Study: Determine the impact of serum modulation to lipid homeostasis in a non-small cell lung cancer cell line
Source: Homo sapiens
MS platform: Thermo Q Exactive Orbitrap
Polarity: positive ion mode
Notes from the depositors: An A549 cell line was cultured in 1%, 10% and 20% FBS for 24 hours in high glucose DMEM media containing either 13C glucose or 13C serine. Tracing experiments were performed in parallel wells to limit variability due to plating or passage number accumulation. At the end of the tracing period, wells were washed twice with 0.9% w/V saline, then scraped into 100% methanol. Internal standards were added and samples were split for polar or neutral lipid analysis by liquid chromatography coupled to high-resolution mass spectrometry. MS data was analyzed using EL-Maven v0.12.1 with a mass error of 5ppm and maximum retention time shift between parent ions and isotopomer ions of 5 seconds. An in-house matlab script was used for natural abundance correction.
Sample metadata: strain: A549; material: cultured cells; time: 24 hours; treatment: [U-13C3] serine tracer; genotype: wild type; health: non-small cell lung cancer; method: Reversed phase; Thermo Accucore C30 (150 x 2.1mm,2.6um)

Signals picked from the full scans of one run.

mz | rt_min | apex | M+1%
823.601 | 18.94 | 4.7e5 | -
503.107 | 18.94 | 3.9e5 | 32
689.512 | 18.94 | 2.1e5 | -
730.533 | 18.94 | 1.8e5 | -
596.328 | 18.94 | 1.5e5 | -
248.058 | 18.94 | 1.5e5 | -
359.028 | 18.94 | 1.5e5 | -
517.408 | 18.94 | 1.3e5 | -
522.204 | 18.94 | 1.2e5 | -
1280.855 | 18.94 | 1.1e5 | -
763.415 | 18.94 | 1.1e5 | -
590.229 | 18.94 | 1.0e5 | -
725.162 | 18.95 | 2.2e5 | 66
415.036 | 18.95 | 1.8e5 | -
322.077 | 18.95 | 1.7e5 | -
635.540 | 18.95 | 1.4e5 | -
854.542 | 18.95 | 1.2e5 | -
747.600 | 18.96 | 7.3e5 | -
721.582 | 18.96 | 3.7e5 | -
786.251 | 18.96 | 1.8e5 | 68
997.310 | 18.96 | 1.3e5 | -
401.075 | 18.96 | 1.1e5 | -
241.101 | 18.96 | 1.1e5 | -
804.489 | 18.96 | 1.1e5 | -
996.309 | 18.96 | 9.2e4 | -
850.631 | 18.97 | 4.8e5 | -
708.545 | 18.97 | 1.5e5 | -
741.197 | 18.97 | 1.1e5 | -
693.695 | 18.97 | 1.1e5 | -
722.703 | 18.97 | 1.1e5 | -
348.201 | 18.98 | 2.3e5 | -
850.572 | 18.98 | 1.8e5 | -
369.351 | 18.98 | 1.3e5 | -
852.249 | 18.98 | 1.1e5 | -
556.441 | 18.98 | 1.1e5 | -
820.585 | 18.99 | 3.6e5 | 62
773.616 | 18.99 | 3.1e5 | -
465.216 | 18.99 | 9.5e4 | -
793.591 | 19.00 | 4.2e5 | -
780.552 | 19.00 | 3.1e5 | 55
512.379 | 19.00 | 1.1e5 | -
538.145 | 19.00 | 1.0e5 | -
980.277 | 19.00 | 1.0e5 | -
797.652 | 19.01 | 5.4e5 | 55
755.578 | 19.01 | 3.6e5 | -
692.691 | 19.01 | 2.0e5 | -
343.295 | 19.01 | 1.8e5 | -
776.516 | 19.01 | 1.1e5 | -
846.599 | 19.01 | 1.0e5 | -
816.552 | 19.01 | 9.4e4 | -
754.536 | 19.02 | 5.4e5 | 45
591.534 | 19.02 | 4.6e5 | 43
596.566 | 19.02 | 3.1e5 | 45
629.550 | 19.02 | 2.9e5 | 44
287.079 | 19.02 | 9.9e4 | -
357.066 | 19.02 | 9.7e4 | -
906.672 | 19.02 | 9.7e4 | -
300.061 | 19.02 | 9.5e4 | -
827.663 | 19.03 | 3.5e5 | -
914.663 | 19.03 | 1.9e5 | -
617.550 | 19.03 | 1.6e5 | -
793.553 | 19.03 | 1.5e5 | -
419.315 | 19.03 | 1.4e5 | -
248.058 | 19.03 | 1.3e5 | -
287.200 | 19.03 | 1.0e5 | -
334.186 | 19.03 | 9.7e4 | -
275.258 | 19.03 | 9.5e4 | -
716.200 | 19.03 | 8.9e4 | -
905.352 | 19.04 | 6.3e5 | 36
652.659 | 19.04 | 3.9e5 | 51
920.352 | 19.04 | 3.7e5 | 34
477.477 | 19.04 | 2.4e5 | -
1197.628 | 19.04 | 2.0e5 | 53
924.269 | 19.04 | 1.2e5 | -
588.316 | 19.04 | 1.1e5 | -
848.514 | 19.04 | 1.0e5 | -
882.276 | 19.05 | 7.3e5 | 35
798.587 | 19.05 | 3.9e5 | -
817.589 | 19.05 | 3.3e5 | -
898.250 | 19.05 | 2.3e5 | -
740.501 | 19.05 | 1.5e5 | -
752.639 | 19.05 | 1.2e5 | -
698.510 | 19.05 | 1.2e5 | -
355.368 | 19.06 | 9.8e4 | -
603.607 | 19.06 | 9.1e4 | -
746.509 | 19.07 | 5.1e5 | -
780.211 | 19.07 | 1.8e5 | -
360.323 | 19.07 | 1.6e5 | -
709.514 | 19.07 | 1.4e5 | -
319.284 | 19.07 | 1.1e5 | -
269.189 | 19.07 | 1.1e5 | -
403.232 | 19.07 | 1.0e5 | -
329.211 | 19.07 | 1.0e5 | -
816.587 | 19.08 | 5.3e5 | -
622.649 | 19.08 | 4.5e5 | -
908.236 | 19.08 | 1.7e5 | -
772.524 | 19.08 | 1.6e5 | -
364.261 | 19.08 | 1.4e5 | -
497.259 | 19.08 | 9.5e4 | -
664.527 | 19.08 | 1.6e5 | -
